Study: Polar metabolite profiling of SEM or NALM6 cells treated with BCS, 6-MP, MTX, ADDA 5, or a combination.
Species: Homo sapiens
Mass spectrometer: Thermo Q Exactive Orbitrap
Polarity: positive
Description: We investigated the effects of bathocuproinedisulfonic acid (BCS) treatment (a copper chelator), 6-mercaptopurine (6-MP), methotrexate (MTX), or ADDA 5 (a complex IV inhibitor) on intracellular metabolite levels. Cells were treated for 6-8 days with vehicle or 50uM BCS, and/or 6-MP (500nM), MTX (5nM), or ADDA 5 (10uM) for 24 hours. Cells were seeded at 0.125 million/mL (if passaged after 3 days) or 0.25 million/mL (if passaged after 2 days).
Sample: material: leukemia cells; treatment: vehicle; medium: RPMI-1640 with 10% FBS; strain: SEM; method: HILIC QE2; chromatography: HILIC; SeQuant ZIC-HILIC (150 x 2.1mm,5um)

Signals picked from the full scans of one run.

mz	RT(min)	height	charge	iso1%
120.068	3.48	7.5e5	-	-
732.552	3.48	7.3e5	1	47
789.617	3.48	6.9e5	-	-
193.078	3.48	6.7e5	-	-
746.567	3.48	5.8e5	-	-
186.089	3.48	5.4e5	-	-
482.905	3.48	5.4e5	-	-
207.074	3.48	5.4e5	-	-
329.097	3.48	4.5e5	-	-
154.990	3.48	4.3e5	-	-
142.050	3.48	4.3e5	-	-
119.060	3.48	3.9e5	-	-
311.087	3.48	3.8e5	-	-
269.113	3.48	3.3e5	-	-
343.129	3.48	2.8e5	-	-
108.068	3.48	2.7e5	-	-
206.066	3.48	2.1e5	-	-
269.076	3.48	1.9e5	-	-
289.065	3.48	1.9e5	-	-
137.090	3.48	1.9e5	-	-
211.088	3.48	1.7e5	-	-
338.341	3.48	1.5e5	-	-
116.071	3.48	1.4e5	-	-
109.076	3.50	9.2e5	-	-
99.092	3.50	8.8e5	-	-
72.068	3.50	6.2e5	-	-
96.068	3.50	5.7e5	-	-
144.113	3.50	4.1e5	-	-
98.068	3.50	3.9e5	-	-
80.049	3.50	3.0e5	-	-
98.067	3.50	1.7e5	-	-
218.140	3.50	1.5e5	-	-
159.067	3.50	1.4e5	-	-
98.097	3.50	1.3e5	-	-
277.140	3.50	1.2e5	-	-
111.079	3.53	3.8e5	-	-
98.074	3.53	3.8e5	-	-
98.075	3.53	3.7e5	-	-
100.039	3.53	3.4e5	-	-
184.060	3.53	2.2e5	-	-
154.097	3.55	1.6e6	-	-
126.066	3.55	1.4e6	-	-
232.154	3.55	1.3e6	-	-
117.066	3.55	1.0e6	-	-
142.061	3.55	8.3e5	-	-
195.087	3.55	7.8e5	-	-
193.108	3.55	7.6e5	-	-
116.082	3.55	7.4e5	-	-
141.077	3.55	7.3e5	-	-
165.066	3.55	6.9e5	-	-
194.104	3.55	6.9e5	-	-
152.071	3.55	6.7e5	-	-
182.092	3.55	5.9e5	-	-
144.077	3.55	5.7e5	-	-
209.103	3.55	5.6e5	-	-
213.098	3.55	5.5e5	-	-
153.066	3.55	5.4e5	-	-
185.103	3.55	5.1e5	-	-
184.108	3.55	4.8e5	-	-
168.113	3.55	4.8e5	-	-
145.097	3.55	4.6e5	-	-
222.098	3.55	4.5e5	-	-
177.077	3.55	4.3e5	-	-
211.119	3.55	4.2e5	-	-
154.061	3.55	4.2e5	-	-
172.072	3.55	4.2e5	-	-
238.129	3.55	4.0e5	-	-
236.114	3.55	3.8e5	-	-
172.108	3.55	3.7e5	-	-
136.051	3.55	3.7e5	-	-
152.101	3.55	3.7e5	-	-
150.066	3.55	3.6e5	-	-
182.104	3.55	3.5e5	-	-
180.077	3.55	3.5e5	-	-
156.113	3.55	3.5e5	-	-
224.114	3.55	3.4e5	-	-
181.072	3.55	3.3e5	-	-
245.114	3.55	3.1e5	-	-
232.119	3.55	3.0e5	-	-
130.061	3.55	3.0e5	-	-
263.125	3.55	2.9e5	-	-
207.088	3.55	2.9e5	-	-
207.124	3.55	2.9e5	-	-
151.061	3.55	2.9e5	-	-
211.083	3.55	2.8e5	-	-
212.114	3.55	2.8e5	-	-
239.113	3.55	2.8e5	-	-
253.104	3.55	2.8e5	-	-
144.066	3.55	2.8e5	-	-
205.108	3.55	2.8e5	-	-
198.099	3.55	2.8e5	-	-
262.092	3.55	2.7e5	-	-
166.061	3.55	2.7e5	-	-
212.103	3.55	2.5e5	-	-
173.092	3.55	2.5e5	-	-
233.114	3.55	2.5e5	-	-
169.061	3.55	2.3e5	-	-
134.060	3.55	2.3e5	-	-
157.072	3.55	2.3e5	-	-
146.092	3.55	2.2e5	-	-
248.114	3.55	2.2e5	-	-
111.075	3.55	2.2e5	-	-
200.103	3.55	2.1e5	-	-
227.103	3.55	2.0e5	-	-
260.076	3.55	1.8e5	-	-
196.080	3.55	1.7e5	-	-
208.155	3.55	1.7e5	-	-
163.061	3.55	1.5e5	-	-
522.027	3.55	1.5e5	-	-
150.103	3.58	9.9e5	-	-
291.090	3.58	8.6e5	-	-
159.076	3.58	4.2e5	-	-
249.145	3.58	3.2e5	-	-
910.848	3.58	2.5e5	-	-
121.040	3.58	2.2e5	-	-
774.597	3.58	2.0e5	-	-
191.112	3.58	1.5e5	-	-
380.167	3.58	1.3e5	-	-
76.039	3.60	1.7e6	-	-
115.050	3.60	1.6e6	-	-
100.087	3.60	1.2e6	-	-
878.876	3.60	6.7e5	1	36
177.066	3.60	5.7e5	-	-
206.140	3.60	4.8e5	-	-
105.045	3.60	2.9e5	-	-
86.073	3.60	2.8e5	-	-
905.891	3.60	2.6e5	-	-
150.027	3.60	2.2e5	-	-
70.065	3.60	2.1e5	-	-
71.060	3.60	2.0e5	-	-
270.096	3.60	1.9e5	-	-
221.114	3.60	1.8e5	-	-
86.079	3.62	1.7e6	-	-
119.081	3.62	1.6e6	-	-
99.079	3.62	1.6e6	-	-
359.108	3.62	1.5e6	1	14
82.052	3.62	1.3e6	-	-
873.920	3.62	1.1e6	1	34
99.068	3.62	6.8e5	-	-
86.084	3.62	6.5e5	-	-
279.058	3.62	6.3e5	-	-
96.056	3.62	6.1e5	-	-
466.907	3.62	5.9e5	-	-
260.112	3.62	5.3e5	-	-
199.119	3.62	5.0e5	-	-
124.124	3.62	5.0e5	-	-
84.044	3.62	4.9e5	-	-
143.101	3.62	2.9e5	-	-
382.069	3.62	2.5e5	-	-
124.071	3.62	2.5e5	-	-
166.117	3.62	1.8e5	-	-
98.079	3.62	1.8e5	-	-
234.098	3.62	1.8e5	-	-
127.086	3.65	1.3e6	-	-
131.034	3.65	1.0e6	-	-
206.103	3.65	6.1e5	-	-
202.071	3.65	3.5e5	-	-
124.096	3.65	3.5e5	-	-
84.064	3.65	3.2e5	-	-
269.046	3.65	2.7e5	-	-
210.098	3.65	2.7e5	-	-
234.134	3.65	2.5e5	-	-
150.055	3.65	2.4e5	-	-
126.074	3.65	1.7e5	-	-
187.071	3.65	1.4e5	-	-
156.077	3.67	1.3e6	-	-
128.082	3.67	1.1e6	-	-
169.108	3.67	9.1e5	-	-
73.076	3.67	8.2e5	-	-
208.119	3.67	8.0e5	-	-
102.066	3.67	7.6e5	-	-
170.092	3.67	7.5e5	-	-
131.081	3.67	6.3e5	-	-
168.077	3.67	4.9e5	-	-
129.066	3.67	4.3e5	-	-
191.093	3.67	3.8e5	-	-
169.072	3.67	3.6e5	-	-
171.088	3.67	3.5e5	-	-
139.061	3.67	3.4e5	-	-
127.106	3.67	3.3e5	-	-
114.068	3.67	3.2e5	-	-
184.072	3.67	2.3e5	-	-
127.098	3.67	2.3e5	-	-
117.102	3.67	2.3e5	-	-
127.061	3.67	2.0e5	-	-
133.061	3.67	1.9e5	-	-
110.060	3.67	1.2e5	-	-
141.085	3.70	6.5e5	-	-
75.055	3.70	5.3e5	-	-
123.067	3.70	5.1e5	-	-
218.103	3.70	2.9e5	-	-
513.020	3.70	2.4e5	-	-
470.032	3.70	1.8e5	-	-
226.130	3.70	1.6e5	-	-
243.097	3.72	1.4e6	-	-
171.076	3.72	1.2e6	-	-
168.065	3.72	8.8e5	-	-
479.945	3.72	8.8e5	-	-
174.076	3.72	7.6e5	-	-
186.076	3.72	6.7e5	-	-
